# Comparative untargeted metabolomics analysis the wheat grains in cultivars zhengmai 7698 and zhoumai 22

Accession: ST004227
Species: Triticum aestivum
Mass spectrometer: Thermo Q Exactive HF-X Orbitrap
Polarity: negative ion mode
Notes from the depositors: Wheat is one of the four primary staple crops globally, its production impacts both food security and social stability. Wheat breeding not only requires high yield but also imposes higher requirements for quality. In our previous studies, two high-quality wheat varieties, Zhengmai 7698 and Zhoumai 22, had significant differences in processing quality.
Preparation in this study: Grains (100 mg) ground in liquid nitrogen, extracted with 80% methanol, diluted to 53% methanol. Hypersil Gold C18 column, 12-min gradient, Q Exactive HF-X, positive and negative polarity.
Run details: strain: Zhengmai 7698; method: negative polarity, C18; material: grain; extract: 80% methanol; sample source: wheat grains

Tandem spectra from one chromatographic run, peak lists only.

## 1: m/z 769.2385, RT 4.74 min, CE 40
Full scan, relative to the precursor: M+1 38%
(144.9152;18) (161.0899;13) (162.9665;13) (217.9926;100) (264.9828;16) (289.9587;15)
(300.9819;23) (373.1547;15)

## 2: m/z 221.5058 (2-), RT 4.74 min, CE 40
(59.0130;17) (62.4076;12) (71.0130;19) (85.0291;15) (92.9951;11) (101.0246;22)
(103.9201;24) (113.0244;14) (131.0355;12) (153.0163;54) (154.9930;10) (161.0461;20)
(180.9946;11) (192.9303;15) (214.7789;100) (300.9838;27) (333.6856;9) (384.9708;10)

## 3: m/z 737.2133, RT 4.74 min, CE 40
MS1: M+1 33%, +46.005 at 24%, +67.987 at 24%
(110.9756;21) (175.9010;11) (216.9150;100) (217.0148;11) (249.1838;11) (300.9856;33)
(529.4971;11)

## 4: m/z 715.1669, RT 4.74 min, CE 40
(89.0247;18) (112.0398;15) (261.7863;15) (300.9983;100) (480.4282;19) (622.6486;17)
(647.1879;24) (711.0654;29)

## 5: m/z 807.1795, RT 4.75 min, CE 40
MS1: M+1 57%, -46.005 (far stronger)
(220.0002;13) (300.9972;100) (489.2126;13) (588.2149;13) (710.4268;26)

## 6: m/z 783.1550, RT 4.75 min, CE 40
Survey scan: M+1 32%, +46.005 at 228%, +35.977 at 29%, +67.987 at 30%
(60.1969;10) (62.4429;15) (67.5656;8) (75.1551;9) (87.8405;8) (141.9125;9)
(213.5207;100) (213.5468;52) (300.9960;46) (398.3301;9)

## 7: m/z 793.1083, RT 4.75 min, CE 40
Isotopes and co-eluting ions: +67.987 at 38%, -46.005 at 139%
(120.8655;13) (123.9214;12) (196.9272;12) (204.1598;12) (231.7959;13) (259.9294;13)
(294.0653;16) (300.1060;13) (300.9923;100) (542.4701;14) (710.7411;22) (774.6959;14)

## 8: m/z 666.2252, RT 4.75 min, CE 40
(60.0039;23) (73.8997;23) (217.2233;27) (301.0056;100) (554.6594;24)

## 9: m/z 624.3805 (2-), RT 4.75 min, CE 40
(89.0227;8) (101.0225;13) (107.8625;8) (122.7152;8) (145.2984;7) (163.0757;9)
(179.0550;9) (221.0660;9) (300.9558;18) (300.9967;100) (406.2655;9) (713.2319;32)

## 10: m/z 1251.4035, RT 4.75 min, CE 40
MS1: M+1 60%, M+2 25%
(89.0230;13) (99.0357;7) (101.0228;16) (113.0225;8) (125.0228;11) (179.0550;13)
(221.0660;9) (300.9543;15) (301.0025;64) (327.8431;8) (401.4519;8) (431.2745;8)
(625.1995;100) (651.2062;7) (713.2574;16) (713.4530;7) (899.6102;8)

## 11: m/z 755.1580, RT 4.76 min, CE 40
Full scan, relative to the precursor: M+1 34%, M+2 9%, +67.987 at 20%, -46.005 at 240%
(300.9685;84) (301.0126;100) (328.3940;24) (454.0285;24) (476.0342;23) (704.2554;24)
(709.7708;61) (737.9084;25)

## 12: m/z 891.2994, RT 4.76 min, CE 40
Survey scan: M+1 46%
(211.1691;19) (265.0979;27) (300.9755;100) (301.0170;36) (527.6844;20) (568.2106;21)
(583.7724;19) (710.0148;37)

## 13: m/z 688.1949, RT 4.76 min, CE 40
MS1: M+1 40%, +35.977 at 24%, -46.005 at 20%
(61.9872;100) (83.9739;10) (196.2534;10) (300.9995;68) (301.6789;12)

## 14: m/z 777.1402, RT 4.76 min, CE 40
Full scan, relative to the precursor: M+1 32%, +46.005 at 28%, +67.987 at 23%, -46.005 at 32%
(90.1189;13) (177.9045;13) (300.9959;100) (383.4017;15) (709.6573;26)

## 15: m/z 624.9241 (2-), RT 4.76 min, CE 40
(87.0073;7) (89.0233;57) (101.0233;60) (113.0235;35) (119.0338;39) (125.0235;52)
(131.0340;17) (143.0336;13) (149.0447;5) (161.0450;33) (179.0555;100) (221.0663;43)
(221.5322;8) (300.9720;6) (341.1089;9) (383.1203;15) (425.1296;10) (485.1529;35)

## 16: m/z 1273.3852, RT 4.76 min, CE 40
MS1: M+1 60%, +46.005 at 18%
(123.0069;4) (124.0153;4) (125.0232;8) (141.0163;4) (153.0158;12) (159.0082;4)
(167.0316;4) (235.2068;4) (243.0487;26) (300.9530;5) (300.9923;39) (301.0450;3)
(647.1816;100) (713.2136;5) (713.3857;4) (1253.6545;4)

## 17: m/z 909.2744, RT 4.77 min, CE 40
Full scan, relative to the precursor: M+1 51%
(66.0672;7) (68.0611;6) (93.9299;6) (182.1714;7) (213.7766;100) (213.8022;25)
(301.0013;30) (734.0920;10) (743.5347;7)

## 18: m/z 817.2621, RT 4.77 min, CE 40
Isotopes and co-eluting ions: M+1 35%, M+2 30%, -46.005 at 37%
(154.1847;21) (160.9763;20) (161.8833;22) (237.9370;21) (268.1574;23) (280.3323;22)
(301.0049;100) (709.8798;58)

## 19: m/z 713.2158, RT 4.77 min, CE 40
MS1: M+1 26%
(73.9173;8) (87.0083;10) (261.0651;8) (300.9843;100)

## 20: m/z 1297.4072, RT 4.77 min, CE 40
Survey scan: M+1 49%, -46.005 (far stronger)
(266.3341;16) (300.9426;34) (301.0011;100) (301.0606;21) (327.2228;17) (370.0026;17)
(589.7711;16) (714.0090;25) (979.4282;18)

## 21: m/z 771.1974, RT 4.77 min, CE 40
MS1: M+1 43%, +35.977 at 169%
(79.0966;37) (295.9501;43) (301.0078;100) (314.6783;51) (584.4050;52)

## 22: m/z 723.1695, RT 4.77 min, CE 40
(68.9123;15) (78.9586;66) (96.9590;76) (96.9687;77) (101.0245;15) (215.8349;57)
(215.8620;100) (300.9652;17) (301.0012;47) (336.2571;17) (582.7441;17)

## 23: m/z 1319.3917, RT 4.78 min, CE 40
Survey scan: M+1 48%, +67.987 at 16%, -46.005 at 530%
(108.1846;5) (213.4522;6) (213.4739;100) (225.4633;5) (301.0008;23) (337.2729;5)
(1016.0569;6)

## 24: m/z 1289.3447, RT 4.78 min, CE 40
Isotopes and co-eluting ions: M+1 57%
(300.9845;100) (582.6686;15) (663.1417;25) (709.5718;28) (794.0692;15)

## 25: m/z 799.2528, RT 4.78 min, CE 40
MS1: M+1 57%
(63.0010;29) (136.1107;34) (138.9249;31) (160.8416;29) (300.9589;56) (301.0123;100)
(515.7938;31)

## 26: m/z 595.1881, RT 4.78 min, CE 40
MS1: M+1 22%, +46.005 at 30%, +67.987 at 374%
(59.0126;51) (71.0127;50) (73.0287;16) (85.0294;13) (89.0233;48) (101.0232;44)
(108.0212;11) (113.0243;16) (119.0349;20) (125.0236;39) (131.0352;9) (161.0464;22)
(179.0555;60) (221.0691;15) (287.3027;9) (300.9777;19) (485.1612;15) (595.1890;100)

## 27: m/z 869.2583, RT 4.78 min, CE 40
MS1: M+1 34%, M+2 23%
(245.9630;18) (300.9861;100) (383.6900;19) (770.5730;20)

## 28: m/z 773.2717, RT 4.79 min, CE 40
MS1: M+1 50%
(68.0627;10) (162.2062;13) (300.9938;100) (506.8538;11) (709.7631;26) (709.8912;20)
(723.0786;12)

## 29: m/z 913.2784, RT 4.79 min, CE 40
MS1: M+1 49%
(88.9265;28) (112.1499;31) (185.0722;26) (251.0392;29) (300.9656;100) (301.0237;51)
(589.4199;29) (621.3356;30) (709.7936;27)

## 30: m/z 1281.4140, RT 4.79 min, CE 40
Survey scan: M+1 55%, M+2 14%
(213.7793;100) (300.9766;23) (529.2609;7) (543.9444;6) (625.2010;12) (655.2121;9)
(708.4816;7)

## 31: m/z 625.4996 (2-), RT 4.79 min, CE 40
(87.0070;9) (89.0232;53) (101.0232;53) (113.0234;27) (119.0339;31) (125.0233;51)
(131.0342;15) (143.0333;14) (161.0447;26) (179.0555;100) (221.0668;35) (300.9739;15)
(301.0166;6) (323.0977;6) (341.1104;6) (383.1208;11) (425.1284;6) (485.1498;26)

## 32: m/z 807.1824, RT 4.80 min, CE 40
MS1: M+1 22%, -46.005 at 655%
(166.1392;33) (223.0639;24) (300.9685;92) (301.0128;100) (564.9860;25) (710.6484;30)
(710.7709;46)

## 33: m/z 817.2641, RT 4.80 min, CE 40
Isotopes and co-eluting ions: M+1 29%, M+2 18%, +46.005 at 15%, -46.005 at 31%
(66.0424;11) (266.1709;13) (300.9995;100) (302.2105;14) (710.8110;31) (753.7849;13)
(776.1888;13) (791.6958;13)

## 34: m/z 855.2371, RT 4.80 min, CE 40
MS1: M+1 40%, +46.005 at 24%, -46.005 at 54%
(116.0698;7) (213.9482;17) (213.9736;100) (300.9871;31) (320.7679;9) (542.3135;7)

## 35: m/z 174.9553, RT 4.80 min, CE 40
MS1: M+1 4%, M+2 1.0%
(113.0597;3) (118.9651;30) (131.0704;3) (146.9602;100) (174.9554;15)

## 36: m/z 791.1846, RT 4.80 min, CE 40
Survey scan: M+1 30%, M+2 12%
(62.3715;24) (79.2027;22) (105.2207;20) (140.5204;18) (215.4679;17) (217.6462;100)
(217.6717;51) (295.1318;18) (300.9991;41) (375.9030;21)

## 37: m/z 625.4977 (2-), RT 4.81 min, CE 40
(87.0068;8) (89.0233;48) (101.0232;60) (113.0234;31) (119.0340;35) (124.0149;7)
(125.0235;56) (131.0338;15) (143.0331;12) (161.0448;32) (179.0555;100) (221.0662;35)
(300.9716;13) (301.0153;9) (341.1080;7) (383.1198;15) (485.1527;29) (710.1260;7)

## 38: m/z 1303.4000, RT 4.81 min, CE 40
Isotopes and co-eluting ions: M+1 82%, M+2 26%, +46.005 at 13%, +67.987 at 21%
(166.9284;29) (193.0010;23) (212.1339;25) (265.3104;25) (300.9651;100) (301.0223;71)
(343.3669;25) (647.1819;46) (677.1894;54) (714.5567;51)

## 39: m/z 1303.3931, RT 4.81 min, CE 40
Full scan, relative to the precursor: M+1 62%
(94.9227;7) (214.1866;100) (243.0491;10) (300.9908;27) (437.1441;7) (552.2786;7)
(562.6151;8) (677.1959;16) (972.6584;8)

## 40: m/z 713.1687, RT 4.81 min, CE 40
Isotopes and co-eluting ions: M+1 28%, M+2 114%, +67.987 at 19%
(56.8967;25) (152.9809;30) (195.8309;28) (301.0009;100)

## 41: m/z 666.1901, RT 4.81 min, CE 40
(73.8905;6) (134.0248;9) (140.0562;6) (159.0744;6) (213.8783;100) (292.8156;6)
(300.9609;9) (301.0039;21) (344.1894;7) (416.9431;6) (437.8070;7) (568.3997;7)

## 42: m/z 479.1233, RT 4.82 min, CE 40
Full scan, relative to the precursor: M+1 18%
(56.9796;29) (61.0928;28) (134.0375;33) (134.9983;34) (140.0110;60) (149.0603;41)
(155.0349;51) (299.0641;46) (300.9867;100)

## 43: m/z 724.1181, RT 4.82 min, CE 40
(82.1021;9) (136.0568;8) (214.7800;19) (214.8048;100) (262.9066;8) (276.7465;9)
(280.0848;8) (300.9798;26) (408.4441;9) (478.2437;11) (604.4537;10)

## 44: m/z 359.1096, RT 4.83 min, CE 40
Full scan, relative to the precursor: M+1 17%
(61.0462;4) (78.9584;4) (96.9597;4) (124.0297;8) (124.0391;49) (154.0512;7)
(166.0517;6) (197.0459;6) (257.0776;70) (300.9657;8) (301.0065;12) (327.8351;4)
(359.1101;100)

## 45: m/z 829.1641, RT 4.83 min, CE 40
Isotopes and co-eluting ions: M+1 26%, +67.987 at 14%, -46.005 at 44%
(96.9249;38) (262.7057;45) (300.9832;100) (507.1567;39) (557.2213;38)

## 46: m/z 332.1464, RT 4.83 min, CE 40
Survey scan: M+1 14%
(114.0193;26) (125.0250;17) (131.0463;36) (146.0830;73) (154.0231;20) (168.0075;34)
(169.0096;17) (170.0172;16) (217.1222;41) (244.7998;20) (254.0540;20) (300.9692;48)
(301.0106;48) (314.1412;24) (332.1464;100)

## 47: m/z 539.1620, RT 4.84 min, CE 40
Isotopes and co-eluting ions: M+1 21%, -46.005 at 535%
(50.9088;16) (51.0593;16) (57.9372;15) (66.9553;16) (72.9603;15) (250.7398;19)
(300.9940;100) (313.8542;17) (323.1042;22) (328.6650;21) (495.4788;19) (504.5844;21)

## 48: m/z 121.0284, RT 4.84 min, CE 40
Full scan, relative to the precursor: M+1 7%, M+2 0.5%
(54.3048;5) (56.7452;5) (62.3889;8) (62.3921;6) (121.0284;100)

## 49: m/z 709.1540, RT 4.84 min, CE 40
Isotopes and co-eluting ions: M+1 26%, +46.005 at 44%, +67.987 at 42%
(74.9470;7) (125.0014;8) (215.0256;100) (299.7297;8) (300.9953;30) (305.9921;8)
(368.0383;9) (404.7018;8) (663.1565;12)

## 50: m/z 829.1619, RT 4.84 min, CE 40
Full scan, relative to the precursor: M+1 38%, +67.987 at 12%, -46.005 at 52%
(62.4662;38) (66.7929;21) (91.6306;14) (300.9897;100) (710.0386;19)

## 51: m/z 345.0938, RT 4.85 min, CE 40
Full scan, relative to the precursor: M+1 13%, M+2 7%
(68.0132;4) (95.0245;4) (110.0243;3) (111.0189;41) (137.0236;7) (151.0503;15)
(195.0410;3) (213.0514;100) (214.1969;22) (301.0031;5) (345.0941;48)

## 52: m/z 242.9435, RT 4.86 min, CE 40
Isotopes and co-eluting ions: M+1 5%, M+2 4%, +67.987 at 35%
(87.0080;4) (118.9652;14) (128.9964;4) (146.9603;79) (174.9555;100) (175.0625;7)

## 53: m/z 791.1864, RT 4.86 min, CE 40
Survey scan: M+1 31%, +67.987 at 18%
(93.1070;19) (152.1894;22) (217.8739;100) (217.8996;36) (276.8954;21) (300.9987;33)
(302.8816;19) (349.0863;22)

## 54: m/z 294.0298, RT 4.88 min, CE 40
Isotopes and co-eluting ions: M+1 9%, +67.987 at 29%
(50.9089;4) (127.9659;38) (130.0616;6) (147.0445;24) (164.0708;36) (173.9714;47)
(174.0560;6) (178.0505;5) (216.0771;4) (216.1228;14) (216.1596;6) (263.1157;4)
(263.9532;5) (294.0303;100)

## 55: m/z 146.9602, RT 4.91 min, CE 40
(51.3094;40) (62.3893;66) (71.3369;43) (84.7394;42) (94.2043;43) (108.9129;51)
(118.9657;100)

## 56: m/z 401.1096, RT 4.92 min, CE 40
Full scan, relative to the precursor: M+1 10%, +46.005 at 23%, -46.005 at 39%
(87.0084;15) (96.9595;9) (113.0239;11) (139.0522;7) (159.0065;8) (176.0488;8)
(179.0338;7) (179.0728;11) (193.0515;13) (236.9855;7) (265.0753;18) (267.0752;23)
(277.0725;8) (301.0054;19) (355.1052;11) (397.7970;7) (401.1092;100)

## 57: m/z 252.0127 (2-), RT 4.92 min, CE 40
(61.5553;7) (62.3886;10) (71.8399;6) (75.6557;6) (96.9590;100) (103.7531;7)
(103.7604;6) (118.0541;7) (153.0204;20) (159.9753;42) (168.0443;26) (216.0022;7)
(216.0226;67) (241.0026;53) (277.1997;7) (300.9729;9) (301.0065;11) (404.5724;6)

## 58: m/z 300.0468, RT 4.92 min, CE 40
(92.0493;35) (96.9596;7) (128.0315;6) (136.0395;36) (138.0560;14) (147.0455;19)
(148.0413;24) (163.0634;14) (164.0711;61) (187.9426;10) (213.7858;100) (214.1521;6)
(232.0581;40) (253.9701;6)

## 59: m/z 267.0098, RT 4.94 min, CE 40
(85.0289;15) (94.9935;16) (96.9597;74) (99.0046;17) (113.0245;31) (114.9998;17)
(119.0110;27) (135.0059;25) (142.9952;26) (151.0254;100) (163.0019;44) (164.9977;21)
(183.0079;28) (216.7560;18) (249.0876;27)

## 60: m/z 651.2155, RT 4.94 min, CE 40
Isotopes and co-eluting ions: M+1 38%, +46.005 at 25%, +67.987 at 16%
(73.9903;7) (160.0168;16) (175.0409;21) (187.8466;8) (193.0514;11) (215.2468;100)
(300.9789;24) (422.9042;9) (438.4109;10) (651.2206;19)
